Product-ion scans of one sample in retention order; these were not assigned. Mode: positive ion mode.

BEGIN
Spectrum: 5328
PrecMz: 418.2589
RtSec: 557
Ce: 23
50.0045 : 82
57.0538 : 84
115.1030 : 84
116.8631 : 92
118.0253 : 90
119.0173 : 89
385.0522 : 100
END

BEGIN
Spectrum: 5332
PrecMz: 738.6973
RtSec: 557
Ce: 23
80.9056 : 68
102.1278 : 100
106.0449 : 76
116.9282 : 68
125.8984 : 62
184.0735 : 90
419.0441 : 73
449.4988 : 86
592.9198 : 87
END

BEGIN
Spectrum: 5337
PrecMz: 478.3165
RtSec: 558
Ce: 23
82.9177 : 92
176.0204 : 80
187.9527 : 88
288.7706 : 85
312.3587 : 100
320.9377 : 95
END

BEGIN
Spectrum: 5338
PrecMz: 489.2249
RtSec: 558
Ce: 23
51.9878 : 2
55.9739 : 2
94.8808 : 2
140.8193 : 2
255.2237 : 2
377.1881 : 3
430.0646 : 2
433.2494 : 6
489.2254 : 100
END

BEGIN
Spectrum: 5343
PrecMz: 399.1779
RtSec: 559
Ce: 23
51.0736 : 85
84.9571 : 92
290.1671 : 100
339.4003 : 83
364.0515 : 91
END

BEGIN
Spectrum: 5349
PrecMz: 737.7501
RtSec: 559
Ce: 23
184.0738 : 100
218.2724 : 60
362.6847 : 54
385.2214 : 51
394.0868 : 52
403.2131 : 54
516.3415 : 55
END

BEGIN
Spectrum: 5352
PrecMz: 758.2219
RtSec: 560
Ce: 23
184.0733 : 63
239.0949 : 21
281.0511 : 32
299.0618 : 100
355.0698 : 40
359.0285 : 33
415.0370 : 43
429.0883 : 53
503.1073 : 45
672.6259 : 24
END

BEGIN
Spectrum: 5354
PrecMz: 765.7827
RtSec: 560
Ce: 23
102.1276 : 31
184.0732 : 100
608.3959 : 4
646.6563 : 2
664.4648 : 3
END

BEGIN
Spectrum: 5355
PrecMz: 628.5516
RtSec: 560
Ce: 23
92.0859 : 64
92.1121 : 54
202.0888 : 100
248.7983 : 50
287.0939 : 63
400.3950 : 68
END

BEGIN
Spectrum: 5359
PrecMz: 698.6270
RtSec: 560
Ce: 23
102.1276 : 3
221.0845 : 2
239.0945 : 2
266.9142 : 1
295.1034 : 1
369.1215 : 2
508.3130 : 1
579.5341 : 1
601.5170 : 1
698.6249 : 100
END

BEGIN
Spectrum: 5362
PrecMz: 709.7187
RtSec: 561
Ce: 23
295.2382 : 100
668.8614 : 82
END

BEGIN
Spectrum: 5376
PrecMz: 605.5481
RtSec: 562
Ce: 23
605.5477 : 100
END

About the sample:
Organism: Homo sapiens
Instrument: Thermo Orbitrap Exploris 240
Study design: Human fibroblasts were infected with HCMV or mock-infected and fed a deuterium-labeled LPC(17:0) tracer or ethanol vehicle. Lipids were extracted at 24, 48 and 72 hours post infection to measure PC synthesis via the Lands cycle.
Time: 24 hours post infection
Strain: HFF-hTERT fibroblasts
Material: cultured fibroblast cells
Treatment: HCMV infection (TB40/E-GFP)
Sample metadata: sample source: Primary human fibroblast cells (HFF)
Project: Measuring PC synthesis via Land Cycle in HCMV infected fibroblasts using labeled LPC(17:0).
